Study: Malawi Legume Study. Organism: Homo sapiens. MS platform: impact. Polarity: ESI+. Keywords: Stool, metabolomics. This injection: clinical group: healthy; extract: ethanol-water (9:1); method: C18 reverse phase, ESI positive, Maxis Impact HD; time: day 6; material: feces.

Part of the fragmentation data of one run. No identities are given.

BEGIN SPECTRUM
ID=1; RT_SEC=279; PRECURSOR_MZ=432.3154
[414.2982,999]
[151.1153,460]
[295.2261,340]
[131.0845,250]
[255.2032,233]
[227.0287,204]
[381.3102,187]
[415.2960,187]
[145.1047,182]
[355.2122,182]
[414.1855,182]
[183.1457,176]
[358.9140,170]
[390.4717,170]
[199.0994,165]
[240.0632,165]
[257.0705,159]
[200.0361,153]
[215.1845,153]
[302.1388,153]
[239.1677,148]
[279.1193,148]
[414.2112,148]
[430.3087,148]
[139.0731,142]
[194.1105,142]
[197.0989,142]
[296.0871,142]
END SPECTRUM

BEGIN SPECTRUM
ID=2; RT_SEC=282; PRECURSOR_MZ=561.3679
[561.3620,999]
[367.3344,187]
[275.1583,104]
[516.1427,104]
[295.8004,101]
[216.1571,96]
[147.1126,91]
[117.0881,88]
[169.1019,88]
[385.3366,88]
[544.3708,88]
[414.1458,86]
[543.3375,86]
[558.6004,86]
[166.0907,83]
[192.1873,83]
[255.2053,83]
[550.9902,83]
[123.1122,81]
[124.0750,81]
[173.1231,81]
[233.1708,81]
[284.0270,81]
[405.1442,81]
[551.7999,81]
[209.1324,78]
[543.0107,78]
[145.1062,75]
END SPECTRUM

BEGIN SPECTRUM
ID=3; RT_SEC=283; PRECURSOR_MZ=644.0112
[644.0101,999]
[641.1484,111]
[641.0013,100]
[415.3246,93]
[140.0692,87]
[229.1996,87]
[277.2080,80]
[429.3558,78]
[465.2264,76]
[491.4312,76]
[443.0972,74]
[135.1150,70]
[628.2415,65]
[111.0471,63]
[160.1176,63]
[255.0574,63]
[626.7277,63]
[179.0113,61]
[342.1748,61]
[641.4435,61]
[209.1032,59]
[401.1945,59]
[191.0992,56]
[372.2235,56]
[428.2239,56]
[640.4049,56]
[304.0014,54]
[307.2445,54]
END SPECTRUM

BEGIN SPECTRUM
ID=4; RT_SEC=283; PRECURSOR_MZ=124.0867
[124.0867,999]
[84.9589,58]
END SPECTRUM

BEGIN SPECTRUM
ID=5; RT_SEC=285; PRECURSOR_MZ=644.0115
[644.0103,999]
[254.2069,101]
[640.9973,101]
[182.0903,81]
[234.0718,79]
[297.1323,76]
[444.4040,76]
[642.3543,76]
[582.0728,74]
[161.1332,72]
[542.6662,72]
[327.1802,69]
[396.1798,69]
[565.2416,69]
[321.1888,67]
[190.0865,64]
[415.1642,64]
[641.3516,64]
[178.0338,62]
[449.1075,62]
[464.2925,62]
[597.1785,62]
[489.2516,59]
[557.7574,59]
[240.9328,57]
[287.0381,57]
[563.0013,57]
[137.0580,54]
END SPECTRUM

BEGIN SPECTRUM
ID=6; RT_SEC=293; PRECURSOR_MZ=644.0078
[644.0136,999]
[447.3770,112]
[535.0626,103]
[282.2794,96]
[641.5096,79]
[594.3265,77]
[316.9861,72]
[487.2520,72]
[158.1051,70]
[301.0673,65]
[365.1136,65]
[392.9296,63]
[465.2347,63]
[491.5806,63]
[205.0397,61]
[279.0424,61]
[280.0261,61]
[451.3018,61]
[233.0882,58]
[381.1476,58]
[445.2400,58]
[636.7875,58]
[193.1109,56]
[450.1314,56]
[273.9615,54]
[327.9179,54]
[641.9922,54]
[215.9911,51]
END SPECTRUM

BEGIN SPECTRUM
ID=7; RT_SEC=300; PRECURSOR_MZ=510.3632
[142.0260,999]
[369.3567,526]
[370.3530,185]
[243.2054,101]
[149.1317,97]
[147.1171,90]
[133.1003,85]
[499.2150,81]
[448.2047,79]
[301.6990,77]
[341.3020,74]
[394.1158,74]
[104.1016,72]
[161.1310,72]
[338.2591,72]
[151.0520,70]
[471.0139,70]
[471.1794,70]
[317.2131,67]
[358.0851,63]
[391.2372,63]
[448.3213,63]
[230.2064,61]
[244.2128,61]
[310.9335,61]
[141.9885,56]
[175.1484,56]
[244.9471,56]
END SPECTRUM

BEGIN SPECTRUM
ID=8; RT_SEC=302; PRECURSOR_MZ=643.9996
[644.0052,999]
[640.9976,112]
[498.2213,102]
[642.3013,95]
[151.0703,86]
[283.2353,81]
[602.0286,78]
[123.0616,76]
[416.2506,76]
[641.2559,76]
[306.6957,74]
[549.3260,74]
[641.1083,74]
[214.0180,71]
[623.2562,71]
[149.0118,69]
[240.1687,69]
[297.0936,69]
[495.7711,69]
[260.1030,67]
[258.0818,64]
[268.9803,64]
[495.6057,64]
[205.1001,62]
[164.9985,59]
[382.9871,59]
[511.4700,59]
[105.0470,57]
END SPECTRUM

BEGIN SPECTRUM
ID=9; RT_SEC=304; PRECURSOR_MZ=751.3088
[437.1955,999]
[200.0370,137]
[623.0662,109]
[110.0802,99]
[237.1251,99]
[438.1996,99]
[89.0594,81]
[417.5048,81]
[748.5408,76]
[159.1217,74]
[373.0310,71]
[393.0427,71]
[397.1231,71]
[681.7019,71]
[473.0335,68]
[588.2864,68]
[662.3292,68]
[437.0917,66]
[341.1593,63]
[305.0304,61]
[306.1244,61]
[421.1868,61]
[449.1963,61]
[576.2223,61]
[704.5098,61]
[279.1180,58]
[337.2253,58]
[357.9800,58]
END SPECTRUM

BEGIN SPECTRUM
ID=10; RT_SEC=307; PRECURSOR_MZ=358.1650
[358.1647,999]
[177.0067,190]
[156.0407,144]
[119.0866,114]
[356.2701,108]
[311.0650,100]
[87.0232,81]
[228.0296,81]
[167.0253,76]
[262.0322,76]
[321.0550,76]
[330.6653,76]
[173.0106,73]
[277.1335,73]
[308.1060,73]
[182.0342,70]
[164.0259,68]
[164.0800,68]
[310.9067,68]
[212.8802,62]
[259.1181,62]
[347.1817,62]
[105.0728,57]
[210.9211,57]
[251.8918,57]
[134.9969,54]
[153.0271,54]
[203.0160,54]
END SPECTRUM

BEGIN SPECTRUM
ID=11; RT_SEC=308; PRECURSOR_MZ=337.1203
[313.1603,999]
[318.0094,972]
[273.1696,918]
[323.7148,864]
[111.0790,837]
[239.0916,837]
[147.0478,756]
[254.0977,756]
[265.0295,729]
[177.1271,702]
[303.0463,702]
[335.2212,702]
[202.0506,675]
[318.1628,675]
[211.1040,648]
[136.9312,621]
[149.0219,621]
[209.1099,621]
[335.2674,594]
[144.0977,567]
[214.0971,540]
[311.0594,540]
[250.9877,513]
[251.0889,513]
[297.1422,513]
[160.0451,486]
[296.1538,486]
[165.0915,459]
END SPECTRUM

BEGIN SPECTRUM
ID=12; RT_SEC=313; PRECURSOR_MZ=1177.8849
[357.2802,999]
[358.2798,284]
[785.5908,221]
[786.5944,125]
[221.1528,83]
[375.2869,78]
[359.2866,64]
[788.6099,56]
[393.3011,53]
[339.2680,43]
[787.6039,40]
[181.1247,30]
[786.0182,30]
[358.2233,30]
[275.2072,26]
[415.2786,23]
[195.1391,22]
[247.1679,22]
[1120.0291,21]
[161.1304,20]
[257.2264,20]
END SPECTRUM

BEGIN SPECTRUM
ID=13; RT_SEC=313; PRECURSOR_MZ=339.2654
[337.1052,999]
[339.2690,244]
[225.1253,58]
[266.1842,57]
[336.6848,57]
[296.2448,46]
[329.1769,44]
[116.9576,42]
[296.1524,42]
[330.6862,42]
[247.0376,41]
[311.1725,41]
[320.2028,41]
[323.1195,41]
[138.0582,39]
[279.1997,39]
[333.2528,39]
[337.0399,39]
[165.9962,37]
[185.1168,37]
[134.1114,35]
[149.1312,35]
[214.0044,35]
[191.0855,34]
[210.9635,34]
[306.6805,34]
[315.1398,34]
[160.0965,30]
END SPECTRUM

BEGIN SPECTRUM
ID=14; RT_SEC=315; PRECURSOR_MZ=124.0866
[124.0866,999]
[112.0396,36]
[118.0409,33]
[84.0599,31]
END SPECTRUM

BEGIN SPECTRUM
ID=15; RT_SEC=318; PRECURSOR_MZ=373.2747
[355.2616,999]
[349.0060,341]
[356.2644,341]
[337.2569,304]
[213.1608,248]
[356.2095,233]
[227.1794,199]
[247.1705,186]
[357.2803,171]
[358.0208,164]
[357.2171,158]
[239.1969,143]
[355.2175,143]
[338.2490,136]
[131.0799,121]
[270.2399,121]
[319.7150,121]
[121.1054,118]
[247.9075,112]
[339.7240,112]
[360.0079,109]
[272.9312,99]
[346.9084,99]
[197.1299,96]
[268.2618,96]
[212.9140,93]
[260.9475,93]
[371.2336,93]
END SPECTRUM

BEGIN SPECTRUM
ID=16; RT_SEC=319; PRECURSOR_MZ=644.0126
[644.0090,999]
[641.2976,153]
[165.0861,145]
[571.5256,125]
[259.0330,107]
[366.1842,89]
[247.1140,79]
[111.0891,74]
[303.1747,74]
[394.2106,74]
[153.0922,71]
[562.0258,71]
[199.1060,69]
[246.9561,69]
[184.0605,66]
[546.3015,66]
[304.0860,64]
[575.2272,64]
[384.1791,61]
[221.0074,58]
[369.3414,58]
[577.9680,58]
[641.3846,58]
[135.0830,56]
[147.0574,56]
[173.0217,56]
[602.3629,56]
[136.9224,53]
END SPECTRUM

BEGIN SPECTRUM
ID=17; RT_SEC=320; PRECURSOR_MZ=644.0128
[644.0128,999]
[602.0286,125]
[126.0271,103]
[165.0886,96]
[430.3897,86]
[641.2569,81]
[124.0790,76]
[196.0881,76]
[281.0475,76]
[513.0366,76]
[641.0504,76]
[299.1115,74]
[93.0708,71]
[144.9803,71]
[387.2616,69]
[422.1409,66]
[445.1093,66]
[557.0046,66]
[499.7784,64]
[302.1269,61]
[307.9275,61]
[466.2472,61]
[339.0373,59]
[373.1753,59]
[443.9839,59]
[188.0972,56]
[209.0615,56]
[411.1515,56]
END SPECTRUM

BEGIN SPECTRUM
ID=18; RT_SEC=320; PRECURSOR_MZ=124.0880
[124.0873,999]
[124.0402,169]
[123.1213,51]
[123.0921,47]
END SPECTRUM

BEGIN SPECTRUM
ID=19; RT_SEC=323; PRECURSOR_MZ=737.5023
[737.5034,999]
[362.2253,113]
[295.2292,100]
[659.3978,94]
[219.0207,91]
[530.9524,89]
[184.0721,77]
[477.2312,77]
[515.2766,77]
[516.9679,77]
[471.1853,75]
[671.1300,75]
[673.3561,72]
[691.0052,72]
[735.4556,72]
[311.1296,69]
[651.2449,69]
[205.1585,66]
[271.0781,66]
[310.0442,66]
[371.1964,66]
[673.0938,66]
[735.5230,66]
[117.0907,64]
[554.7314,64]
[563.1695,64]
[696.3670,64]
[91.0653,61]
END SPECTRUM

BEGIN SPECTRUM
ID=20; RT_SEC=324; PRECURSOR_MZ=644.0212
[184.0682,999]
[165.0938,952]
[429.6635,857]
[274.1711,832]
[367.1349,785]
[627.2836,785]
[147.0726,761]
[164.0414,761]
[364.8790,714]
[402.0725,690]
[431.9323,690]
[544.2495,690]
[339.2836,666]
[110.0593,642]
[453.1245,642]
[585.2802,642]
[166.9411,618]
[286.0042,618]
[258.9118,571]
[464.1921,571]
[607.9321,571]
[243.0135,547]
[315.1523,547]
[237.2167,524]
[348.9885,524]
[381.2752,524]
[494.3283,524]
[589.9904,524]
END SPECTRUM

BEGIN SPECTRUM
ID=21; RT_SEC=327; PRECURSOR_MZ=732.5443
[732.5400,999]
[175.1306,807]
[117.0905,720]
[729.8821,461]
[591.5309,451]
[459.7297,327]
[569.2095,327]
[282.1660,317]
[210.1353,307]
[453.1812,307]
[221.2211,298]
[159.0549,288]
[136.0058,279]
[261.0969,279]
[311.1415,279]
[386.1995,250]
[317.0649,240]
[564.2355,230]
[658.4681,230]
[700.4926,230]
[104.1041,221]
[243.1859,221]
[432.8778,221]
[478.9457,221]
[679.3085,221]
[397.1719,211]
[539.9584,211]
[551.9022,211]
END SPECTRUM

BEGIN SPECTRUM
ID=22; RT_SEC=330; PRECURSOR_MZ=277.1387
[277.1393,999]
[156.0369,481]
[149.0119,189]
[131.0001,158]
[167.0230,109]
[147.0322,88]
[81.0692,71]
[165.0419,71]
[128.0194,44]
[158.9961,44]
[191.0197,43]
[275.2818,43]
[112.9922,42]
[95.0879,40]
[195.0235,40]
[128.0021,32]
[207.0210,29]
[203.0269,29]
[109.0634,27]
[161.0105,27]
[80.0581,26]
[214.1218,26]
[137.1331,25]
[237.0306,24]
[79.0591,23]
[148.9903,23]
[230.1009,22]
[216.9772,21]
END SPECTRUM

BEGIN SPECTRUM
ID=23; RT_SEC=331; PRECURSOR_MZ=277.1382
[277.1368,999]
[156.0365,317]
[105.0691,163]
[117.0177,163]
[167.0189,136]
[147.0302,133]
[184.0765,133]
[275.2752,133]
[261.0542,121]
[98.9750,115]
[203.0228,112]
[93.0704,106]
[110.9795,103]
[149.0150,103]
[177.0181,97]
[231.0800,87]
[257.0198,85]
[97.0283,81]
[194.9840,72]
[233.0422,72]
[138.0283,69]
[219.0085,69]
[221.1152,69]
[238.0263,69]
[82.0729,66]
[197.0974,66]
[212.0954,66]
[112.0298,63]
END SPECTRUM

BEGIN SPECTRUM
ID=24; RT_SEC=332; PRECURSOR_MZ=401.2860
[401.2847,999]
[399.3157,160]
[384.3092,105]
[382.2690,72]
[133.0565,67]
[399.2107,65]
[396.1648,59]
[164.0195,53]
[221.9346,53]
[267.0528,53]
[382.0091,53]
[203.1671,52]
[287.9440,52]
[126.0579,50]
[150.8680,50]
[250.2577,50]
[396.0468,50]
[269.9383,48]
[191.1418,46]
[399.3711,46]
[113.9659,45]
[159.0105,45]
[245.9442,43]
[84.0460,41]
[381.0157,41]
[390.7170,41]
[394.6898,41]
[177.0100,38]
END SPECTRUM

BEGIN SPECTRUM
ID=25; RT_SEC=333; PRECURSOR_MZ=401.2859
[401.2834,999]
[399.3085,162]
[356.9862,89]
[133.9765,76]
[123.0420,74]
[345.9940,60]
[389.4725,60]
[139.0751,56]
[345.1291,56]
[276.1071,54]
[373.2604,54]
[105.0309,49]
[378.0026,49]
[194.9849,45]
[276.1516,45]
[316.9457,45]
[347.9933,45]
[366.9915,45]
[368.9958,45]
[377.9555,45]
[85.0992,44]
[133.0600,44]
[169.8924,44]
[236.0587,44]
[335.1403,44]
[351.9581,44]
[357.9949,44]
[382.1708,44]
END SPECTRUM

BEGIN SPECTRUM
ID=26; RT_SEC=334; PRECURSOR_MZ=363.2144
[363.2138,999]
[297.1665,29]
[361.2109,29]
[240.0916,26]
[262.0483,24]
[361.1468,24]
[146.9748,22]
[214.0578,22]
[343.6642,20]
[171.1103,19]
[348.6563,19]
[211.1472,18]
[259.1274,18]
[219.0554,17]
[240.2047,16]
[253.9389,16]
[263.1607,15]
[359.0214,15]
[248.9986,15]
[301.7022,15]
[325.1338,15]
[346.6862,15]
[345.1790,14]
[139.0620,13]
[167.1088,13]
[247.9308,13]
[343.9806,13]
[346.1816,13]
END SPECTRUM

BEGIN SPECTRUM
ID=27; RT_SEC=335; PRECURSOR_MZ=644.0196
[304.0703,999]
[300.2894,811]
[528.8268,716]
[591.1227,697]
[584.0720,678]
[199.0236,660]
[302.3154,660]
[317.0665,641]
[283.2653,603]
[632.3083,584]
[516.7961,566]
[588.1696,566]
[518.2612,528]
[501.2034,509]
[162.0563,490]
[259.1991,490]
[307.2112,490]
[381.1948,471]
[397.1863,452]
[184.0741,434]
[220.0356,434]
[327.0111,434]
[147.0378,415]
[318.1708,415]
[551.6661,415]
[286.0648,396]
[412.1462,396]
[415.1958,396]
END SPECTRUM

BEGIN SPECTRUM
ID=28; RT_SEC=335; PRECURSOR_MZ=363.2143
[363.2139,999]
[301.8498,17]
[301.8245,14]
[162.0925,13]
[277.1128,11]
[280.2409,10]
[330.9816,9]
[302.0764,9]
[155.0816,8]
[234.9498,8]
[137.0177,8]
[196.9565,8]
[219.0302,7]
[287.0917,7]
[322.0185,7]
[333.9073,7]
[361.1489,7]
[340.8624,7]
[361.1845,7]
[240.1241,6]
[261.1898,6]
[278.9453,6]
[248.9652,5]
END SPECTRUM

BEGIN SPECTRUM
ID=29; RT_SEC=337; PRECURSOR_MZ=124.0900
[124.0867,999]
[83.0572,85]
END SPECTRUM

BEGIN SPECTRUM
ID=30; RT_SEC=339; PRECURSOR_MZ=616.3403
[540.0068,999]
[287.9465,739]
[247.9344,683]
[269.9371,667]
[309.9514,662]
[393.9702,641]
[245.9382,627]
[246.9213,606]
[313.2743,597]
[558.0133,496]
[289.9438,454]
[413.9794,451]
[331.9521,449]
[616.3459,445]
[415.9726,438]
[274.9358,426]
[267.9419,419]
[455.9813,416]
[243.9404,407]
[477.9885,391]
[265.9429,381]
[476.0014,363]
[182.9681,360]
[188.0931,335]
[288.9377,323]
[254.9255,320]
[351.9576,309]
[285.9510,283]
END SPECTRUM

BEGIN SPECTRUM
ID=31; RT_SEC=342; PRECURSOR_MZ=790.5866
[790.5884,999]
[184.0764,466]
[168.0376,457]
[233.1767,381]
[117.0898,356]
[537.2563,305]
[409.9467,288]
[303.1046,262]
[707.1342,262]
[407.2997,245]
[420.2195,229]
[436.0289,229]
[786.9246,229]
[573.8597,220]
[717.2961,212]
[251.0616,203]
[307.1526,203]
[570.2145,203]
[110.0250,195]
[151.0112,195]
[752.9938,195]
[758.2534,195]
[329.2011,186]
[353.8860,186]
[419.1470,186]
[461.2096,186]
[524.1380,178]
[636.7006,178]
END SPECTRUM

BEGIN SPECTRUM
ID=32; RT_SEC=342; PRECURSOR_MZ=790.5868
[790.5857,999]
[184.0748,743]
[175.1312,474]
[452.0646,263]
[95.0819,218]
[168.0359,211]
[581.4618,211]
[521.2557,205]
[465.2333,199]
[117.0897,192]
[91.0556,173]
[386.2889,173]
[437.8210,173]
[517.2805,173]
[718.2110,173]
[558.2507,166]
[645.0023,166]
[596.1850,160]
[199.0658,154]
[534.2746,154]
[323.2062,141]
[510.7217,141]
[552.4722,141]
[557.3598,141]
[645.3303,141]
[669.3263,141]
[691.1159,141]
[408.8492,135]
END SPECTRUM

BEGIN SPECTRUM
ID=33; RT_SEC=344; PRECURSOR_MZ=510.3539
[142.0265,999]
[369.3534,368]
[370.3557,133]
[161.1327,82]
[147.1152,79]
[148.1239,53]
[341.3057,50]
[257.2301,46]
[175.1497,44]
[143.0264,41]
[165.1598,40]
[215.1792,40]
[149.1345,39]
[162.1305,37]
[107.0827,34]
[111.1144,34]
[135.1142,34]
[83.0855,32]
[173.1302,29]
[187.0515,29]
[367.3838,28]
[109.1007,27]
[203.1823,27]
[117.0690,27]
[287.2703,27]
[252.2623,25]
[339.2964,25]
[133.1011,25]
END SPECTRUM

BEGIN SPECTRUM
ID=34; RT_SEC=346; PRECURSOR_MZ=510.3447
[142.0257,999]
[369.3508,443]
[370.3540,148]
[147.1180,137]
[161.1298,52]
[149.1306,50]
[175.1469,48]
[123.1159,33]
[133.0989,33]
[137.1300,29]
[159.1164,27]
[371.3560,25]
[119.0639,25]
[217.1940,21]
[338.3693,21]
[104.1060,20]
[139.1452,20]
[500.8115,20]
END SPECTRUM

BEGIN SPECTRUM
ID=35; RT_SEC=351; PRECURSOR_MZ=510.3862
[142.0258,999]
[369.3523,494]
[370.3538,226]
[161.1358,80]
[173.1304,60]
[105.0700,59]
[175.1496,52]
[203.1803,50]
[121.1028,45]
[135.1178,44]
[147.1202,44]
[163.1461,43]
[134.1086,42]
[219.2103,40]
[422.3148,31]
[86.0952,29]
[508.3643,29]
[243.2037,28]
[298.1538,28]
[438.5049,27]
[215.1823,26]
[452.0802,26]
[207.2152,26]
[369.2802,26]
[165.1655,24]
[213.1300,23]
[143.0226,22]
[151.1535,22]
END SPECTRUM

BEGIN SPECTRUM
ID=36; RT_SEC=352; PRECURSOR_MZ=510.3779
[142.0257,999]
[369.3507,497]
[370.3498,120]
[147.1146,87]
[161.1335,77]
[143.0300,51]
[149.1317,43]
[95.0866,35]
[135.1167,34]
[371.3584,33]
[259.2369,32]
[139.1491,27]
[119.0892,25]
[163.1514,25]
[157.1166,24]
[175.1498,24]
[313.2698,24]
[438.0549,24]
[370.2857,23]
[109.1018,21]
[233.2267,20]
[245.2288,20]
[325.2787,20]
[133.0998,20]
[336.3187,20]
END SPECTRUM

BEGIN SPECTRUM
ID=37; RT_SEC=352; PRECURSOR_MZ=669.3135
[515.3217,999]
[524.5120,958]
[87.0995,795]
[525.5081,774]
[313.2911,754]
[374.0173,672]
[222.0329,652]
[331.2256,632]
[520.8385,632]
[626.2792,611]
[419.2184,591]
[138.0573,571]
[176.9926,571]
[128.0760,550]
[236.0347,550]
[265.1405,550]
[525.4282,550]
[227.1002,530]
[320.1026,530]
[390.9493,530]
[238.1222,509]
[544.8585,509]
[578.2625,509]
[190.1057,489]
[265.0058,489]
[268.0536,489]
[279.0100,489]
[304.0832,489]
END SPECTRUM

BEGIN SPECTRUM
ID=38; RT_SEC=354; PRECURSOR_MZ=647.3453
[317.0625,999]
[207.0064,460]
[173.0213,237]
[644.0128,207]
[184.0725,200]
[243.0232,145]
[109.0276,127]
[318.0704,120]
[645.3651,120]
[508.5039,97]
[281.0384,85]
[127.0413,83]
[225.0156,83]
[629.3116,83]
[172.9410,78]
[258.1259,74]
[313.2686,74]
[436.1945,69]
[136.9957,67]
[243.0011,67]
[337.0985,67]
[613.2488,64]
[319.0941,62]
[393.0921,62]
[251.9103,60]
[238.8962,58]
[645.2886,58]
[305.9479,55]
END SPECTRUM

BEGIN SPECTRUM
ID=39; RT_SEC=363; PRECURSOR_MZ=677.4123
[677.4062,999]
[538.5142,662]
[631.4009,149]
[130.0862,138]
[337.1013,129]
[539.5128,123]
[636.3727,123]
[104.1117,120]
[573.3656,120]
[674.4838,117]
[538.3448,108]
[641.3354,108]
[675.5724,103]
[220.0199,94]
[206.1218,91]
[586.3891,91]
[184.0766,88]
[243.1102,85]
[184.0495,82]
[365.2738,82]
[83.0862,79]
[221.0424,79]
[674.7288,79]
[142.0261,73]
[462.2563,73]
[501.3246,73]
[515.3248,73]
[536.5031,73]
END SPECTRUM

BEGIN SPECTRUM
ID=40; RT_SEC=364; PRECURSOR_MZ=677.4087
[677.4092,999]
[538.5195,584]
[539.5181,197]
[631.3969,132]
[326.3081,123]
[191.0615,117]
[538.4598,117]
[537.4990,114]
[184.0720,108]
[411.9938,101]
[495.2030,98]
[536.5084,98]
[355.0095,92]
[555.1898,92]
[674.4547,89]
[254.2460,86]
[536.5582,86]
[471.1474,83]
[194.9927,80]
[356.1873,80]
[256.8545,77]
[504.3345,77]
[552.7987,77]
[520.5104,74]
[308.2980,71]
[309.2982,71]
[145.0158,68]
[252.1495,68]
END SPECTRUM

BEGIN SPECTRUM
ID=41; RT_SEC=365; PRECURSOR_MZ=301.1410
[301.1393,999]
[240.2667,129]
[76.0393,86]
[189.0353,81]
[254.2756,70]
[171.1417,64]
[298.0639,62]
[169.0783,56]
[124.0745,51]
[136.9275,51]
[283.2609,51]
[225.0798,48]
[123.1166,46]
[242.2964,46]
[84.0788,43]
END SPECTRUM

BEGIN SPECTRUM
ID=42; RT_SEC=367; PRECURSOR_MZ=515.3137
[459.2471,999]
[515.3193,745]
[104.1071,396]
[341.3039,209]
[142.0255,165]
[460.2484,152]
[146.9838,141]
[105.1108,84]
[143.0284,84]
[478.3247,69]
[371.3528,65]
[257.1276,61]
[313.2659,61]
[144.0303,50]
[180.0653,50]
[140.0670,46]
[506.8043,46]
[184.0876,45]
[343.2389,45]
[468.4938,44]
[485.7852,44]
[162.9281,42]
[451.1169,42]
[450.3273,41]
[398.7538,39]
[101.8634,38]
[112.9897,38]
[359.0265,38]
END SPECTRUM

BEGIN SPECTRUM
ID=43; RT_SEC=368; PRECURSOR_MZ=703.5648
[184.0721,999]
[703.5604,175]
[518.3221,145]
[86.0959,90]
[701.5228,79]
[185.0751,70]
[643.9990,61]
[484.7358,57]
[537.4849,55]
[644.0374,55]
[701.4290,52]
[654.2751,50]
[155.0830,46]
[217.0781,46]
[276.8786,46]
[341.1569,46]
[170.0620,44]
[515.3362,44]
[186.8030,42]
[200.1320,42]
[301.2914,42]
[373.7461,42]
[479.3005,42]
[627.0767,42]
[120.9556,40]
[89.0591,39]
[564.5123,39]
[623.1254,39]
END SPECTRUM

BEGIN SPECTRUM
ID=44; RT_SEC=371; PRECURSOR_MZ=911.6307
[911.6259,999]
[595.2802,130]
[518.3118,118]
[304.9072,103]
[376.0810,103]
[160.9938,97]
[848.3108,94]
[183.0953,87]
[388.4464,85]
[650.1610,85]
[104.0971,81]
[676.3845,78]
[317.0681,75]
[496.4855,75]
[599.2045,75]
[630.1334,75]
[787.6294,75]
[164.9147,72]
[313.2709,69]
[459.2372,69]
[468.6827,69]
[617.2433,69]
[822.1396,69]
[851.4958,69]
[874.9189,69]
[447.2213,66]
[660.3810,63]
[86.0946,60]
END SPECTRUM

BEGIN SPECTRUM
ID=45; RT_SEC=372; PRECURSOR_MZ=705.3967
[184.0725,999]
[703.5860,322]
[705.3936,188]
[185.0758,133]
[220.0338,83]
[124.9998,76]
[644.0029,75]
[184.0444,68]
[168.0290,66]
[188.0296,63]
[701.5129,63]
[401.7645,57]
[120.9650,55]
[644.0349,55]
[514.3231,48]
[628.9695,48]
[324.0153,47]
[269.1308,45]
[563.2919,45]
[291.1968,43]
[83.0604,42]
[138.1379,42]
[227.1192,42]
[534.9257,42]
[555.3610,42]
[339.0407,40]
[398.1821,40]
[402.3404,40]
END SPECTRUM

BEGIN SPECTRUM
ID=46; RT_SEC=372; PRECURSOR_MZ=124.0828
[124.0868,999]
[102.9684,22]
END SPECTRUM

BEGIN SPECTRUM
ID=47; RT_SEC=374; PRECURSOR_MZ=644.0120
[644.0175,999]
[184.0773,373]
[317.0637,324]
[188.0949,199]
[341.3025,157]
[244.1348,138]
[560.3289,138]
[166.0957,135]
[340.8501,132]
[342.9358,119]
[281.0416,106]
[243.0263,103]
[508.4938,100]
[214.0855,96]
[168.0467,93]
[464.8378,93]
[575.3727,93]
[626.0388,87]
[242.2876,84]
[100.9793,80]
[255.1607,80]
[294.0661,80]
[353.1727,77]
[609.4834,77]
[627.3636,77]
[538.5053,74]
[271.2279,71]
[205.0876,67]
END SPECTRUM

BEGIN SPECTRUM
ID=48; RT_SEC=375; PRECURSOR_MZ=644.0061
[644.0117,999]
[184.0737,324]
[341.3042,261]
[622.5120,108]
[111.0647,102]
[560.3281,102]
[625.3596,99]
[171.0070,96]
[206.9922,93]
[364.2816,93]
[470.3148,93]
[152.1201,87]
[168.0331,84]
[342.2968,84]
[590.3357,84]
[97.0250,81]
[152.9900,81]
[537.7729,75]
[609.2210,75]
[340.6762,72]
[434.8329,72]
[256.7927,69]
[570.0450,69]
[152.0679,66]
[342.2063,66]
[582.9362,66]
[123.0444,63]
[281.0387,63]
END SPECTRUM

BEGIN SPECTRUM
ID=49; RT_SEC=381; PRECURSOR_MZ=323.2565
[323.2552,999]
[191.1760,255]
[283.2690,234]
[321.2230,169]
[182.1635,131]
[321.1707,127]
[235.1181,124]
[284.2648,110]
[233.1467,107]
[125.0925,103]
[165.1287,100]
[311.6981,100]
[220.0169,96]
[109.1033,93]
[216.9617,93]
[135.1205,86]
[262.1196,86]
[145.0640,83]
[150.1059,76]
[265.2460,76]
[187.0700,72]
[236.2383,72]
[279.9039,69]
[266.2636,65]
[286.0464,62]
[209.1882,59]
[236.9627,59]
[167.1451,55]
END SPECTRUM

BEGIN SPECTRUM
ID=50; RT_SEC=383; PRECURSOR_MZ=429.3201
[429.3208,999]
[427.3644,175]
[387.2097,118]
[427.2227,112]
[427.2783,110]
[81.0696,99]
[135.1228,93]
[97.0637,88]
[226.9415,79]
[229.0006,68]
[354.2227,68]
[288.1380,66]
[228.9837,63]
[155.1053,60]
[293.2144,60]
[333.0763,60]
[384.9370,60]
[227.9473,55]
[267.9913,55]
[303.1801,55]
[426.3651,55]
[119.0570,52]
[355.2622,52]
[370.2180,52]
[335.0431,49]
[333.1500,47]
[166.0906,44]
[414.1028,44]
END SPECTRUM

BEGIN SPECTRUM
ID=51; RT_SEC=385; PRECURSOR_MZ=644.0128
[644.0110,999]
[184.0723,152]
[560.3416,100]
[342.3044,97]
[608.3660,92]
[341.2978,89]
[626.3667,73]
[317.0645,67]
[188.0891,66]
[642.4118,66]
[317.0020,63]
[138.9116,61]
[511.8324,58]
[580.5336,55]
[140.0714,48]
[220.1640,45]
[281.0385,45]
[395.2320,45]
[542.2185,45]
[152.0705,44]
[198.0754,44]
[326.9395,44]
[417.0562,44]
[470.0929,44]
[528.2903,44]
[640.4023,44]
[145.0970,42]
[170.0811,42]
END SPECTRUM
